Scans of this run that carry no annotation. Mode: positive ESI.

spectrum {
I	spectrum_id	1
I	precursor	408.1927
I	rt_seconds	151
Ion m/z | rel. int.
----- | -----
131.0843 | 8
143.9615 | 7
199.0365 | 7
205.0764 | 5
222.0820 | 5
305.1584 | 6
314.1377 | 5
328.8961 | 5
344.0653 | 6
349.1853 | 78
349.2380 | 6
349.3781 | 8
350.7067 | 11
359.2516 | 6
359.4128 | 5
373.1989 | 5
404.0209 | 5
408.1916 | 100
}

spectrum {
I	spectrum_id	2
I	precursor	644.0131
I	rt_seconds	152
Ion m/z | rel. int.
----- | -----
155.0861 | 44
227.9223 | 44
230.0834 | 48
294.8956 | 39
298.1359 | 48
450.2707 | 58
463.1125 | 50
476.1149 | 56
499.0622 | 65
501.0952 | 41
502.0912 | 47
583.0311 | 41
601.9576 | 48
602.0305 | 100
627.7661 | 48
638.9910 | 44
641.0042 | 70
641.2227 | 74
}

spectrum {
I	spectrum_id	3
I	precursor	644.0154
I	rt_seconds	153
Ion m/z | rel. int.
----- | -----
164.9304 | 7
212.9143 | 6
245.0108 | 6
319.1896 | 7
390.0861 | 5
436.9735 | 6
440.9859 | 5
517.9753 | 8
525.1110 | 7
539.9816 | 5
554.0687 | 5
587.4284 | 6
596.6967 | 6
602.0044 | 10
641.0137 | 11
641.2425 | 17
641.4916 | 6
644.0068 | 100
}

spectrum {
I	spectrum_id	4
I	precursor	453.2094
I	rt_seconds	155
Ion m/z | rel. int.
----- | -----
125.0580 | 2
140.9865 | 3
179.1042 | 2
230.1538 | 2
263.0642 | 2
293.0009 | 2
306.1828 | 2
354.2253 | 2
359.2349 | 2
364.1660 | 2
393.2205 | 2
419.4660 | 2
424.3246 | 2
432.7148 | 3
450.9658 | 2
451.0887 | 3
451.2111 | 14
453.2087 | 100
}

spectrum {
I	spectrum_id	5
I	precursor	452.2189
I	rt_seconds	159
Ion m/z | rel. int.
----- | -----
116.0687 | 11
164.0706 | 14
207.0033 | 15
225.0235 | 10
232.0178 | 11
341.2347 | 11
359.2545 | 11
368.2514 | 10
370.3848 | 13
379.0583 | 17
393.1482 | 11
393.2132 | 100
394.2116 | 10
405.0895 | 12
431.0030 | 16
434.9702 | 12
448.9123 | 10
452.2161 | 97
}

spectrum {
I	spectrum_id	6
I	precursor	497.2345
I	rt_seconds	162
Ion m/z | rel. int.
----- | -----
178.1331 | 2
189.0136 | 3
210.0997 | 2
232.9580 | 2
252.0712 | 2
277.0888 | 3
311.0934 | 4
317.9793 | 2
326.0912 | 2
345.0672 | 2
352.9720 | 3
435.1250 | 2
437.2987 | 2
453.1994 | 2
473.1212 | 2
495.2425 | 9
495.2862 | 2
497.2365 | 100
}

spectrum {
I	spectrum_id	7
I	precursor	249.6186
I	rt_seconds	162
Ion m/z | rel. int.
----- | -----
102.9981 | 30
145.0172 | 18
148.0573 | 30
161.0642 | 40
163.0277 | 51
174.0685 | 30
175.0221 | 20
183.0795 | 45
189.0408 | 23
193.0703 | 30
205.0348 | 30
207.0541 | 98
217.9916 | 27
227.0563 | 47
227.1026 | 100
232.0578 | 19
233.0762 | 33
239.0379 | 18
}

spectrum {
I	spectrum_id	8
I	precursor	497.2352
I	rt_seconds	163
Ion m/z | rel. int.
----- | -----
437.2362 | 9
438.2440 | 4
495.2399 | 100
497.2384 | 21
}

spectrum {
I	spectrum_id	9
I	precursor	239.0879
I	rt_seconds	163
Ion m/z | rel. int.
----- | -----
121.0618 | 10
122.0618 | 11
123.0387 | 7
123.0789 | 8
134.1217 | 6
159.1187 | 13
187.9388 | 6
208.0067 | 10
214.9029 | 9
214.9312 | 5
231.0813 | 12
239.0878 | 100
}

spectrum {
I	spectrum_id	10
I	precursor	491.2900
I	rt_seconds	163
Ion m/z | rel. int.
----- | -----
89.0591 | 27
103.0399 | 14
131.0721 | 5
133.0850 | 23
147.0597 | 8
177.1092 | 15
235.1122 | 9
251.0704 | 7
279.1526 | 6
341.1872 | 5
367.2001 | 5
427.2508 | 10
437.2383 | 23
455.2465 | 10
473.2588 | 100
474.2618 | 15
475.2601 | 9
491.2870 | 25
}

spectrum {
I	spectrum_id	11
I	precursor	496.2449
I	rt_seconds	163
Ion m/z | rel. int.
----- | -----
91.0616 | 3
132.9590 | 3
133.0666 | 4
141.0533 | 3
225.1584 | 4
229.2052 | 3
243.1063 | 4
286.7952 | 3
308.9659 | 3
329.1268 | 3
345.1472 | 3
437.2357 | 55
438.2433 | 17
489.2399 | 3
493.2512 | 4
493.2859 | 5
494.2942 | 5
496.2441 | 100
}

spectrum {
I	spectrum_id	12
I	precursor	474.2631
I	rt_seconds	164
Ion m/z | rel. int.
----- | -----
81.0812 | 3
89.0581 | 36
103.0385 | 11
131.0718 | 5
133.0852 | 39
147.0628 | 4
177.1100 | 25
191.0970 | 4
216.1198 | 4
221.1355 | 12
265.1682 | 4
279.1457 | 3
283.1679 | 4
327.2103 | 4
415.2541 | 5
459.2781 | 100
460.2849 | 8
474.2574 | 6
}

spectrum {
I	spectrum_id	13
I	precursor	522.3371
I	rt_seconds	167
Ion m/z | rel. int.
----- | -----
87.0436 | 3
89.0588 | 44
90.0616 | 3
131.0712 | 2
133.0852 | 43
134.0880 | 3
177.1121 | 19
178.1126 | 2
221.1395 | 6
265.1665 | 4
309.1913 | 2
397.2394 | 2
415.2543 | 3
503.3051 | 100
504.3091 | 27
505.3096 | 5
520.3322 | 93
522.3377 | 4
}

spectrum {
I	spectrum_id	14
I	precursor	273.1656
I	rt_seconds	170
Ion m/z | rel. int.
----- | -----
139.0901 | 8
160.9886 | 6
164.9787 | 8
171.1362 | 6
181.0485 | 7
205.0359 | 7
218.9378 | 6
230.9743 | 8
246.8968 | 8
251.0837 | 8
262.0936 | 7
267.0345 | 10
271.1499 | 8
271.2338 | 6
273.1684 | 100
}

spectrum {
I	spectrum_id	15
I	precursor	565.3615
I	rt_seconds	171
Ion m/z | rel. int.
----- | -----
87.0437 | 3
89.0587 | 39
107.0707 | 2
133.0850 | 40
134.0881 | 4
177.1117 | 22
221.1367 | 7
265.1687 | 4
309.1924 | 3
353.2137 | 3
397.2415 | 2
459.2747 | 2
503.3102 | 3
547.3324 | 100
548.3368 | 34
549.3339 | 6
565.3604 | 39
}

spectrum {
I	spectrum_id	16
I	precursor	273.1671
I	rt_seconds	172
Ion m/z | rel. int.
----- | -----
86.0932 | 11
89.0567 | 12
102.0649 | 9
105.0328 | 6
124.0777 | 9
133.0862 | 5
149.1301 | 5
177.1159 | 6
185.0959 | 5
199.1473 | 5
233.0678 | 7
238.8851 | 9
251.9891 | 6
271.1566 | 4
273.1664 | 100
}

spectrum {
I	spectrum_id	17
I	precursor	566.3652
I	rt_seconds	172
Ion m/z | rel. int.
----- | -----
87.0417 | 3
89.0590 | 28
131.0697 | 3
133.0852 | 29
134.0865 | 3
177.1121 | 17
221.1389 | 3
265.1647 | 3
547.3325 | 69
548.3342 | 15
549.3366 | 5
564.3586 | 100
566.3661 | 9
}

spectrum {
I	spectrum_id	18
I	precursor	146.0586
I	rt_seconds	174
Ion m/z | rel. int.
----- | -----
118.0637 | 40
119.0666 | 14
122.0217 | 12
146.0586 | 100
}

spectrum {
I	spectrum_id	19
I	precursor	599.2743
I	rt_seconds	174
Ion m/z | rel. int.
----- | -----
137.0465 | 9
201.0786 | 10
219.0238 | 10
263.0566 | 10
277.0980 | 8
281.0882 | 9
302.9107 | 9
322.9723 | 8
327.0872 | 9
399.7275 | 8
472.0878 | 11
481.2642 | 12
482.2649 | 8
539.2630 | 15
540.2664 | 9
558.1411 | 9
559.0099 | 9
597.2718 | 100
}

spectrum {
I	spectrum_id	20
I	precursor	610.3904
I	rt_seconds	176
Ion m/z | rel. int.
----- | -----
89.0586 | 24
131.0691 | 3
133.0856 | 27
177.1117 | 10
221.1374 | 3
591.3581 | 50
592.3633 | 11
593.3629 | 3
608.3842 | 100
610.3935 | 7
}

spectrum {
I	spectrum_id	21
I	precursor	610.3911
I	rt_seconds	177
Ion m/z | rel. int.
----- | -----
89.0591 | 18
133.0853 | 22
177.1119 | 9
221.1371 | 2
265.1635 | 3
353.2182 | 2
591.3584 | 39
592.3602 | 13
593.3608 | 3
608.3852 | 100
610.3887 | 8
}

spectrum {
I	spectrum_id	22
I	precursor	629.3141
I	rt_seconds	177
Ion m/z | rel. int.
----- | -----
175.0619 | 5
286.1393 | 4
292.0699 | 5
293.1432 | 4
302.0797 | 3
347.2161 | 4
362.7251 | 5
387.0363 | 4
407.0154 | 4
475.2841 | 4
500.2962 | 5
569.3193 | 20
569.4616 | 5
585.3011 | 3
600.2264 | 4
611.1189 | 3
627.3187 | 85
629.3156 | 100
}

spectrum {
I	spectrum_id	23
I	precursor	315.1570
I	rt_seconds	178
Ion m/z | rel. int.
----- | -----
89.0576 | 27
102.0887 | 10
113.9641 | 9
142.9417 | 11
145.0116 | 11
155.0947 | 9
158.0482 | 13
173.0029 | 11
174.0683 | 11
177.1105 | 16
184.0701 | 12
196.0836 | 11
220.1063 | 8
236.9170 | 15
277.9595 | 9
278.1056 | 7
293.1474 | 10
315.1579 | 100
}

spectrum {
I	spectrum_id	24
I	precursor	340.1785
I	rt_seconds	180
Ion m/z | rel. int.
----- | -----
89.0587 | 2
133.0822 | 1
144.9924 | 1
152.0699 | 2
166.0988 | 2
167.0907 | 1
169.0471 | 1
188.1028 | 2
189.0432 | 1
199.0905 | 1
203.1049 | 1
213.0243 | 1
241.1725 | 1
246.0779 | 1
270.9675 | 1
283.1078 | 1
296.8926 | 1
340.1777 | 100
}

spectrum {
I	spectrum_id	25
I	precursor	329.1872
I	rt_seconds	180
Ion m/z | rel. int.
----- | -----
89.0590 | 100
89.9931 | 16
111.0758 | 10
117.0907 | 11
125.0785 | 9
131.0713 | 9
133.0834 | 56
134.0918 | 16
144.0737 | 41
166.0860 | 43
177.0919 | 10
177.1141 | 25
181.0450 | 9
188.1023 | 30
210.1083 | 10
228.0548 | 9
252.0880 | 18
263.1046 | 12
}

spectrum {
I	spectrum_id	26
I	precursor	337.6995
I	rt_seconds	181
Ion m/z | rel. int.
----- | -----
89.0585 | 99
133.0837 | 57
144.0781 | 30
166.0893 | 54
177.1111 | 56
188.1069 | 100
189.0400 | 16
196.0875 | 16
210.1110 | 45
221.1407 | 38
232.1243 | 19
233.0734 | 48
251.0779 | 39
277.0987 | 50
284.1366 | 15
315.1586 | 37
315.6608 | 16
329.6950 | 16
}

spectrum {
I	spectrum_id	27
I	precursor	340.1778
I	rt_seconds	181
Ion m/z | rel. int.
----- | -----
80.0559 | 2
119.0508 | 2
120.0485 | 2
150.1006 | 2
155.0651 | 2
165.0692 | 1
165.9544 | 2
209.0448 | 1
210.1080 | 2
211.1129 | 2
235.2096 | 1
281.1167 | 1
282.9364 | 2
283.1978 | 2
309.1855 | 2
337.6701 | 2
338.1724 | 1
340.1777 | 100
}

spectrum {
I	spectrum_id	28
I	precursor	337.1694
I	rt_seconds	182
Ion m/z | rel. int.
----- | -----
83.0793 | 6
89.0583 | 16
102.0612 | 7
111.0352 | 6
133.0816 | 18
136.1093 | 9
145.0140 | 9
149.0736 | 9
163.0270 | 10
166.0901 | 12
181.0362 | 7
188.1003 | 17
210.1124 | 7
275.9718 | 9
315.1543 | 17
318.1734 | 7
329.6849 | 7
337.1688 | 100
}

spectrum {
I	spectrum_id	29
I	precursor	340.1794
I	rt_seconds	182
Ion m/z | rel. int.
----- | -----
89.0571 | 4
102.0674 | 4
115.0364 | 3
128.9963 | 3
136.0437 | 3
136.9316 | 4
142.9863 | 3
210.1800 | 5
212.7570 | 4
221.1492 | 5
225.0831 | 4
242.0902 | 5
246.0883 | 3
255.9940 | 3
276.8678 | 3
305.1909 | 3
322.0010 | 3
340.1789 | 100
}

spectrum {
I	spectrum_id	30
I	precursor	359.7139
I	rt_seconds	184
Ion m/z | rel. int.
----- | -----
89.0589 | 100
90.0621 | 13
133.0847 | 76
144.0753 | 38
145.0768 | 11
155.0945 | 11
166.0895 | 93
177.1040 | 17
188.0996 | 43
210.1164 | 34
233.0650 | 15
257.0731 | 11
267.9755 | 15
277.1014 | 17
307.1700 | 14
331.1743 | 14
351.2032 | 30
351.6991 | 11
}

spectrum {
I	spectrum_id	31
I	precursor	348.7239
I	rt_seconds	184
Ion m/z | rel. int.
----- | -----
89.0583 | 92
90.0617 | 11
90.1270 | 8
102.0665 | 15
124.0799 | 15
133.0844 | 100
134.0871 | 15
140.9649 | 8
143.0922 | 8
145.0957 | 8
155.0999 | 9
166.0879 | 45
177.1120 | 77
199.1035 | 10
221.1372 | 53
223.1493 | 10
243.9362 | 9
340.2201 | 18
}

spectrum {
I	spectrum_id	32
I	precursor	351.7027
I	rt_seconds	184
Ion m/z | rel. int.
----- | -----
89.0582 | 100
91.0547 | 7
102.0666 | 7
108.0727 | 7
133.0835 | 67
144.0763 | 68
151.0918 | 9
166.0910 | 52
177.1106 | 8
188.1029 | 43
210.1109 | 9
211.1172 | 7
219.1187 | 7
229.9538 | 9
251.0876 | 9
265.1620 | 14
284.1738 | 7
350.0931 | 8
}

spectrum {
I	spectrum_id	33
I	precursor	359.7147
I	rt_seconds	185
Ion m/z | rel. int.
----- | -----
89.0584 | 100
103.0370 | 16
116.0665 | 17
133.0856 | 99
134.0859 | 15
144.0767 | 43
166.0916 | 57
173.0806 | 21
177.1120 | 40
183.0784 | 25
188.1049 | 54
210.1168 | 68
221.1366 | 18
232.1340 | 26
337.1655 | 14
340.2163 | 17
349.2196 | 18
351.1959 | 58
}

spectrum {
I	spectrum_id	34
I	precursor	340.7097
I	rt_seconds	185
Ion m/z | rel. int.
----- | -----
80.0537 | 10
89.0590 | 100
102.0676 | 19
124.0795 | 9
133.0848 | 76
134.0901 | 7
146.0940 | 8
155.0973 | 13
164.1078 | 4
168.1069 | 9
169.1146 | 6
177.1094 | 34
178.1124 | 4
199.1123 | 7
221.1376 | 14
236.0881 | 4
266.1736 | 4
287.1239 | 5
}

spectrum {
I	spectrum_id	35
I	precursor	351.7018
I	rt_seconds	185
Ion m/z | rel. int.
----- | -----
88.0455 | 13
89.0581 | 100
123.1235 | 11
131.0581 | 9
133.0842 | 46
144.0756 | 71
148.0506 | 13
153.0660 | 9
166.0896 | 74
167.0837 | 10
177.0860 | 10
177.1135 | 17
188.1022 | 49
210.1139 | 26
212.1274 | 10
243.1542 | 14
305.1129 | 10
334.1743 | 10
}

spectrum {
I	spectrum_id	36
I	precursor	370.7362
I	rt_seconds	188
Ion m/z | rel. int.
----- | -----
80.0528 | 11
87.0428 | 13
89.0584 | 99
102.0602 | 12
124.0798 | 10
131.0684 | 14
133.0849 | 100
144.0767 | 14
155.0980 | 25
164.1015 | 14
177.1127 | 57
199.1280 | 29
210.1182 | 11
221.1411 | 29
243.1510 | 29
265.1587 | 12
362.2309 | 10
369.1800 | 42
}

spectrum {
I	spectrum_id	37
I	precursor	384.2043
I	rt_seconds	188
Ion m/z | rel. int.
----- | -----
89.0581 | 10
133.0825 | 7
144.0753 | 2
151.9845 | 2
161.1346 | 2
166.0889 | 9
177.1108 | 6
188.1049 | 5
210.1168 | 6
232.1282 | 3
241.1943 | 2
283.1777 | 2
287.1410 | 4
320.6915 | 2
373.1635 | 2
373.2242 | 4
381.7008 | 2
384.2042 | 100
}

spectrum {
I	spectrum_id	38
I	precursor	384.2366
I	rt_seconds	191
Ion m/z | rel. int.
----- | -----
80.0550 | 10
87.0442 | 3
89.0587 | 76
102.0659 | 19
103.0400 | 4
107.0693 | 4
124.0807 | 27
131.0671 | 8
133.0846 | 100
142.0947 | 4
146.0907 | 7
155.0986 | 21
164.1053 | 5
177.1125 | 52
178.1106 | 8
199.1281 | 12
309.1776 | 3
362.0818 | 5
}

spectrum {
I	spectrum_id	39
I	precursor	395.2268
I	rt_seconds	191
Ion m/z | rel. int.
----- | -----
89.0587 | 100
124.0790 | 16
133.0842 | 97
134.0942 | 8
142.0903 | 9
144.0824 | 16
155.0971 | 14
177.1119 | 34
178.1172 | 10
188.1012 | 16
199.1259 | 18
210.1149 | 10
221.1416 | 25
265.1649 | 19
283.1753 | 8
329.1762 | 9
329.2261 | 8
384.2400 | 9
}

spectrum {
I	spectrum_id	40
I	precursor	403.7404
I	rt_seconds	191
Ion m/z | rel. int.
----- | -----
89.0585 | 88
90.0657 | 16
133.0869 | 80
135.0990 | 13
144.0769 | 30
161.0047 | 12
166.0894 | 40
177.1124 | 54
188.1012 | 34
189.0421 | 24
199.1248 | 37
210.1128 | 35
221.1340 | 17
283.1663 | 14
302.1478 | 16
395.2283 | 100
395.7284 | 29
397.2193 | 14
}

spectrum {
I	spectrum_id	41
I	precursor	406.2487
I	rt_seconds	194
Ion m/z | rel. int.
----- | -----
87.0416 | 6
89.0579 | 63
102.0661 | 27
107.0730 | 6
111.0749 | 10
124.0804 | 15
133.0852 | 100
134.0898 | 6
146.0939 | 15
155.0985 | 24
175.0905 | 8
177.1134 | 37
193.0479 | 6
199.1232 | 25
221.1426 | 6
222.1385 | 8
265.1715 | 11
395.6805 | 6
}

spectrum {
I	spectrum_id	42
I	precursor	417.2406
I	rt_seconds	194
Ion m/z | rel. int.
----- | -----
79.0516 | 10
87.0426 | 10
89.0588 | 96
102.0640 | 10
123.1119 | 10
131.0730 | 9
133.0838 | 100
134.0904 | 12
144.0749 | 30
166.0877 | 30
177.1115 | 86
188.1037 | 16
199.1320 | 9
210.1142 | 18
221.1372 | 21
230.1277 | 9
232.1374 | 12
392.7538 | 9
}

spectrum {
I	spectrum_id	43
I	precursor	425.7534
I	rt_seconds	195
Ion m/z | rel. int.
----- | -----
89.0585 | 65
133.0837 | 51
141.8320 | 12
144.0758 | 55
166.0907 | 59
177.1097 | 36
188.1012 | 80
210.1161 | 35
221.1364 | 19
232.1313 | 65
254.1416 | 32
276.1621 | 17
277.0979 | 12
406.2497 | 13
406.7567 | 26
407.2577 | 12
417.2448 | 100
417.7440 | 28
}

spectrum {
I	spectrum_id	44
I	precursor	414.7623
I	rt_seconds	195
Ion m/z | rel. int.
----- | -----
89.0582 | 100
131.0682 | 7
133.0858 | 82
144.0771 | 17
155.0974 | 18
166.0920 | 16
177.1122 | 21
188.1051 | 11
199.1177 | 12
210.1162 | 19
221.1391 | 39
243.1520 | 8
265.1656 | 8
309.1920 | 13
340.8573 | 6
406.2519 | 16
406.7585 | 10
413.2118 | 8
}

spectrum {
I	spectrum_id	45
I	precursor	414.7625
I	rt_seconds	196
Ion m/z | rel. int.
----- | -----
80.0525 | 26
89.0576 | 61
133.0848 | 100
136.9740 | 12
144.0764 | 37
155.1012 | 18
166.0909 | 35
168.1051 | 20
177.1138 | 83
188.1043 | 17
221.1477 | 22
232.1250 | 14
243.1595 | 16
276.1523 | 17
292.1031 | 13
406.2538 | 13
413.2053 | 30
414.7645 | 15
}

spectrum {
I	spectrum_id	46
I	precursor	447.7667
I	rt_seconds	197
Ion m/z | rel. int.
----- | -----
87.0426 | 16
89.0583 | 100
124.0772 | 15
133.0834 | 56
144.0767 | 29
155.0994 | 18
166.0891 | 47
177.1101 | 39
188.1037 | 43
210.1166 | 47
221.1386 | 19
232.1354 | 23
265.1607 | 17
276.1538 | 26
428.2519 | 27
436.7813 | 15
439.2522 | 94
439.7507 | 20
}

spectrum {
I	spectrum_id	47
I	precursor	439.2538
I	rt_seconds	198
Ion m/z | rel. int.
----- | -----
80.0554 | 11
89.0593 | 100
90.0632 | 8
131.0701 | 10
133.0853 | 61
144.0767 | 30
155.0959 | 11
166.0886 | 31
177.1104 | 42
188.1013 | 16
199.1273 | 10
210.1160 | 18
221.1376 | 17
254.1382 | 11
276.1570 | 7
428.2581 | 11
430.1844 | 6
439.2547 | 17
}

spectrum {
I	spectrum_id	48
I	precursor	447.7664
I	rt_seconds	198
Ion m/z | rel. int.
----- | -----
89.0578 | 67
131.0748 | 22
133.0847 | 100
144.0733 | 19
149.0210 | 15
155.0998 | 16
166.0880 | 54
175.0949 | 25
177.1126 | 62
188.1033 | 34
189.0405 | 16
210.1164 | 48
232.1271 | 44
298.1660 | 20
428.2652 | 18
429.2549 | 17
439.2605 | 41
439.7446 | 19
}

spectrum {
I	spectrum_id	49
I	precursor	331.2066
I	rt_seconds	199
Ion m/z | rel. int.
----- | -----
108.0818 | 2
114.0737 | 2
143.1100 | 3
170.0749 | 1
171.0149 | 2
188.1176 | 2
191.0843 | 1
201.0178 | 2
257.1515 | 1
273.1623 | 1
299.1767 | 1
301.1268 | 2
328.0740 | 1
329.1407 | 2
329.1927 | 17
331.2089 | 100
}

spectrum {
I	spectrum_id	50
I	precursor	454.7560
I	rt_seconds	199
Ion m/z | rel. int.
----- | -----
89.0572 | 40
131.0688 | 12
133.0880 | 15
156.1013 | 12
166.0886 | 21
173.0775 | 11
195.1268 | 11
210.1332 | 14
230.9474 | 11
232.1240 | 27
331.9240 | 12
381.2050 | 11
401.2242 | 12
435.2571 | 11
435.7451 | 11
446.7479 | 13
452.2393 | 12
453.1755 | 100
}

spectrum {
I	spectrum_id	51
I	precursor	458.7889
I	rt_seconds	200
Ion m/z | rel. int.
----- | -----
87.0428 | 17
89.0593 | 96
90.0599 | 10
124.0796 | 9
133.0852 | 100
144.0745 | 17
155.0974 | 23
166.0905 | 14
177.1129 | 58
178.1165 | 14
188.1021 | 39
199.1221 | 31
221.1355 | 32
232.1281 | 15
243.1528 | 22
265.1625 | 24
414.0849 | 9
457.2348 | 54
}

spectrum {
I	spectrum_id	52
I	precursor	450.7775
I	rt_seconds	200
Ion m/z | rel. int.
----- | -----
80.0527 | 10
89.0598 | 100
90.0619 | 9
102.0669 | 19
111.0698 | 5
124.0788 | 6
133.0851 | 80
155.0996 | 9
156.0880 | 5
168.1048 | 13
176.0314 | 6
177.1119 | 42
178.1170 | 8
199.1256 | 21
221.1414 | 7
243.1497 | 14
431.1846 | 7
449.2562 | 7
}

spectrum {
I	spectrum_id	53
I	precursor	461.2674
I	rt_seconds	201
Ion m/z | rel. int.
----- | -----
89.0592 | 92
131.0729 | 11
133.0850 | 100
144.0748 | 33
155.0987 | 19
164.1036 | 5
166.0890 | 45
177.1101 | 36
188.1013 | 28
199.1268 | 21
210.1156 | 14
221.1363 | 42
232.1405 | 7
254.1423 | 7
265.1661 | 10
309.1914 | 9
450.2807 | 12
461.2657 | 7
}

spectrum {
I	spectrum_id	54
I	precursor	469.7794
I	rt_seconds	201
Ion m/z | rel. int.
----- | -----
80.0525 | 11
87.0464 | 12
89.0572 | 41
107.0673 | 11
133.0842 | 100
134.0867 | 11
147.0650 | 10
166.0861 | 18
177.1123 | 37
188.1027 | 15
189.1046 | 13
210.1185 | 39
232.1304 | 30
252.1688 | 10
254.1362 | 15
458.7857 | 27
461.2690 | 43
461.7693 | 19
}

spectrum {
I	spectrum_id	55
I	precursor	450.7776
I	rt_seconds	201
Ion m/z | rel. int.
----- | -----
80.0543 | 23
87.0451 | 14
89.0580 | 100
102.0667 | 14
124.0800 | 19
133.0853 | 84
146.0933 | 10
155.0999 | 14
175.0951 | 12
177.1121 | 52
199.1270 | 15
221.1345 | 27
243.1465 | 14
265.1629 | 12
413.2684 | 9
425.1557 | 9
431.3154 | 56
432.3196 | 49
}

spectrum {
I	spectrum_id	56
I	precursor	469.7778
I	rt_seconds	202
Ion m/z | rel. int.
----- | -----
89.0597 | 60
90.0601 | 10
103.0402 | 9
124.0805 | 18
133.0855 | 100
146.0921 | 13
164.0755 | 7
166.0908 | 12
167.0909 | 9
177.1132 | 42
195.0930 | 8
199.1247 | 14
210.1177 | 21
232.1323 | 7
254.1490 | 10
276.1503 | 10
458.7839 | 9
461.2650 | 13
}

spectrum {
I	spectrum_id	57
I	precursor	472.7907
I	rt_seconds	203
Ion m/z | rel. int.
----- | -----
89.0590 | 77
90.0606 | 5
102.0663 | 8
111.0583 | 5
124.0831 | 14
133.0843 | 100
134.0874 | 10
142.0910 | 12
155.0987 | 33
177.1097 | 36
180.8865 | 5
188.0998 | 5
193.0508 | 5
199.1269 | 10
221.1403 | 15
265.1659 | 6
327.2090 | 8
469.7908 | 7
}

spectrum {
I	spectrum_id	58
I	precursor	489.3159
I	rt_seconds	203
Ion m/z | rel. int.
----- | -----
89.0594 | 100
131.0699 | 20
133.0844 | 95
166.0881 | 53
177.1096 | 33
188.1050 | 62
193.0481 | 32
210.1160 | 46
232.1286 | 45
254.1410 | 24
276.1551 | 33
327.1979 | 22
439.2546 | 26
472.2910 | 44
475.2310 | 22
480.7982 | 36
483.2893 | 35
489.3172 | 33
}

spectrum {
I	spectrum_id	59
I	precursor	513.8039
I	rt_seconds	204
Ion m/z | rel. int.
----- | -----
89.0587 | 37
133.0855 | 100
166.0890 | 26
177.1111 | 30
188.1034 | 28
210.1153 | 41
232.1243 | 18
243.1539 | 9
254.1401 | 17
494.3073 | 18
494.8028 | 17
502.8248 | 19
503.8225 | 9
505.2922 | 56
505.7938 | 27
506.2948 | 15
511.3241 | 9
513.8032 | 44
}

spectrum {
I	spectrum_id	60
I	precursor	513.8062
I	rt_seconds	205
Ion m/z | rel. int.
----- | -----
87.0444 | 29
89.0583 | 78
133.0835 | 66
134.0864 | 17
144.0764 | 49
166.0920 | 53
177.1117 | 63
178.1118 | 14
210.1160 | 38
221.1347 | 28
232.1285 | 45
254.1449 | 41
295.6920 | 23
503.3113 | 18
505.2905 | 100
505.7981 | 39
506.2847 | 17
511.1795 | 20
}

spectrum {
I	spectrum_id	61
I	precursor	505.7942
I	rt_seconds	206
Ion m/z | rel. int.
----- | -----
87.0427 | 22
89.0583 | 93
102.0638 | 21
131.0687 | 15
133.0854 | 100
144.0735 | 16
166.0883 | 25
175.1021 | 15
177.1116 | 81
188.1026 | 55
193.0505 | 14
199.1281 | 20
210.1148 | 28
221.1399 | 29
232.1281 | 29
265.1606 | 11
483.2802 | 13
505.7917 | 17
}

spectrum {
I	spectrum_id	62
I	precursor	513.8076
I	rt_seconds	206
Ion m/z | rel. int.
----- | -----
89.0580 | 100
133.0848 | 58
166.0916 | 16
177.1121 | 52
178.1149 | 23
188.1030 | 19
210.1178 | 25
221.1403 | 20
254.1454 | 24
276.1537 | 20
298.1676 | 20
494.2942 | 27
502.8260 | 21
503.3146 | 15
505.2962 | 75
505.7919 | 15
511.1775 | 18
513.8005 | 41
}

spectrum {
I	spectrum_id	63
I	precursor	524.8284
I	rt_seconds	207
Ion m/z | rel. int.
----- | -----
87.0422 | 23
89.0589 | 93
102.0659 | 23
133.0854 | 100
144.0781 | 27
166.0886 | 29
177.1133 | 85
178.1221 | 14
188.1020 | 66
199.1255 | 30
210.1255 | 15
221.1368 | 33
232.1339 | 26
243.1442 | 14
254.1417 | 21
318.2097 | 17
424.5066 | 15
523.2762 | 41
}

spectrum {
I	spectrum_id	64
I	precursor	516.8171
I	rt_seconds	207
Ion m/z | rel. int.
----- | -----
80.0504 | 8
89.0594 | 71
102.0664 | 11
124.0749 | 10
131.0734 | 10
133.0856 | 71
134.0903 | 11
142.0893 | 8
155.0991 | 25
166.0890 | 10
168.1047 | 8
177.1116 | 100
178.1111 | 17
193.0493 | 21
199.1277 | 25
221.1366 | 30
243.1484 | 10
265.1646 | 10
}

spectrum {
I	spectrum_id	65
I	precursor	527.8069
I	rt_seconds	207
Ion m/z | rel. int.
----- | -----
80.0521 | 8
89.0588 | 93
107.0674 | 9
133.0856 | 100
144.0731 | 20
166.0906 | 26
177.1111 | 69
188.1017 | 15
199.1226 | 28
210.1094 | 14
212.1351 | 14
221.1387 | 33
232.1258 | 12
254.1419 | 30
274.1840 | 8
525.3296 | 11
526.2786 | 9
527.8066 | 14
}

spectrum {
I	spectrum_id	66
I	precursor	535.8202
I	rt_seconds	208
Ion m/z | rel. int.
----- | -----
89.0577 | 62
133.0858 | 69
175.1013 | 15
177.1102 | 36
188.1024 | 23
193.0485 | 35
210.1140 | 31
232.1301 | 22
239.1479 | 14
254.1436 | 15
265.1629 | 13
276.1562 | 25
524.8351 | 44
525.3354 | 24
527.3098 | 92
527.8093 | 78
533.3412 | 18
535.8132 | 100
}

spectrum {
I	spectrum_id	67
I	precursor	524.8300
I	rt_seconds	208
Ion m/z | rel. int.
----- | -----
89.0583 | 100
117.0874 | 11
124.0808 | 20
133.0844 | 78
144.0785 | 18
155.0981 | 12
177.1106 | 37
188.1028 | 32
199.1225 | 33
208.1318 | 11
221.1398 | 14
232.1270 | 10
254.1386 | 13
265.1634 | 25
276.1613 | 9
283.1793 | 11
516.8091 | 13
523.2731 | 31
}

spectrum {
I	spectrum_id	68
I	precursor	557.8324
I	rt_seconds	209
Ion m/z | rel. int.
----- | -----
89.0583 | 60
133.0858 | 100
134.0869 | 20
166.0876 | 30
177.1105 | 62
188.1008 | 37
199.1223 | 22
221.1388 | 22
232.1280 | 32
254.1461 | 23
298.1728 | 23
546.8441 | 26
547.3498 | 30
549.3144 | 95
549.8151 | 55
550.3254 | 22
555.3514 | 25
557.8320 | 75
}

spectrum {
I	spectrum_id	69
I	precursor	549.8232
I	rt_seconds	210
Ion m/z | rel. int.
----- | -----
89.0576 | 38
102.0650 | 16
124.0792 | 12
133.0852 | 100
144.0742 | 7
166.0907 | 8
177.1111 | 45
178.1188 | 12
188.1047 | 7
193.0463 | 6
199.1262 | 20
210.1147 | 13
221.1358 | 16
232.1256 | 9
243.1509 | 16
254.1452 | 14
265.1709 | 7
549.8153 | 8
}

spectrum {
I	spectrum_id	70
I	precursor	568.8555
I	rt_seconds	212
Ion m/z | rel. int.
----- | -----
87.0420 | 13
89.0589 | 86
102.0673 | 11
124.0854 | 18
131.0718 | 14
133.0856 | 100
144.0750 | 18
166.0920 | 12
177.1111 | 73
178.1148 | 13
188.1007 | 21
199.1265 | 16
221.1416 | 27
232.1290 | 18
243.1550 | 15
254.1422 | 14
567.2972 | 38
568.8477 | 13
}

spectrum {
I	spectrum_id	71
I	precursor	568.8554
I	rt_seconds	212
Ion m/z | rel. int.
----- | -----
87.0455 | 24
89.0583 | 77
131.0712 | 9
133.0847 | 100
134.0903 | 17
154.0475 | 7
155.1017 | 9
177.1120 | 45
198.0757 | 10
199.1302 | 15
221.1360 | 10
254.1431 | 17
287.1759 | 7
493.4394 | 9
518.2993 | 8
560.3423 | 9
560.8262 | 8
567.2968 | 28
}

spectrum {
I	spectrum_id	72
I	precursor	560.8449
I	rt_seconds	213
Ion m/z | rel. int.
----- | -----
80.0541 | 24
89.0592 | 99
109.0983 | 12
113.0576 | 9
131.0677 | 35
133.0849 | 89
155.0999 | 34
177.1104 | 100
178.1070 | 14
193.0479 | 16
199.1212 | 41
210.1180 | 10
221.1357 | 18
322.2043 | 10
367.0661 | 10
397.2439 | 14
430.2642 | 13
523.2501 | 13
}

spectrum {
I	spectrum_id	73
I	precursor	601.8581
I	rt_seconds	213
Ion m/z | rel. int.
----- | -----
89.0591 | 43
133.0838 | 60
144.0742 | 16
177.1119 | 39
188.1023 | 18
210.1141 | 12
221.1393 | 10
232.1305 | 16
276.1542 | 18
590.8681 | 16
591.3737 | 17
593.3477 | 49
593.8435 | 22
594.3463 | 16
599.2484 | 9
599.3812 | 47
599.8846 | 24
601.8572 | 100
}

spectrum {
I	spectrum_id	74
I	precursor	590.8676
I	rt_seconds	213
Ion m/z | rel. int.
----- | -----
87.0419 | 16
89.0595 | 89
117.0881 | 12
131.0771 | 10
133.0849 | 100
135.0995 | 12
155.0979 | 16
177.1137 | 40
178.1122 | 19
207.0697 | 9
221.1390 | 26
232.1328 | 18
243.1457 | 17
252.1630 | 12
254.1361 | 11
287.1764 | 11
353.2083 | 9
589.3127 | 23
}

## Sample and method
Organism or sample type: Homo sapiens
Acquired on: maXis impact HD
Method: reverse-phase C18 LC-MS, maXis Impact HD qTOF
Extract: 90% ethanol-water
Material: stool (fecal swab)
Dataset: American Gut Phase 1 - Metabolomics
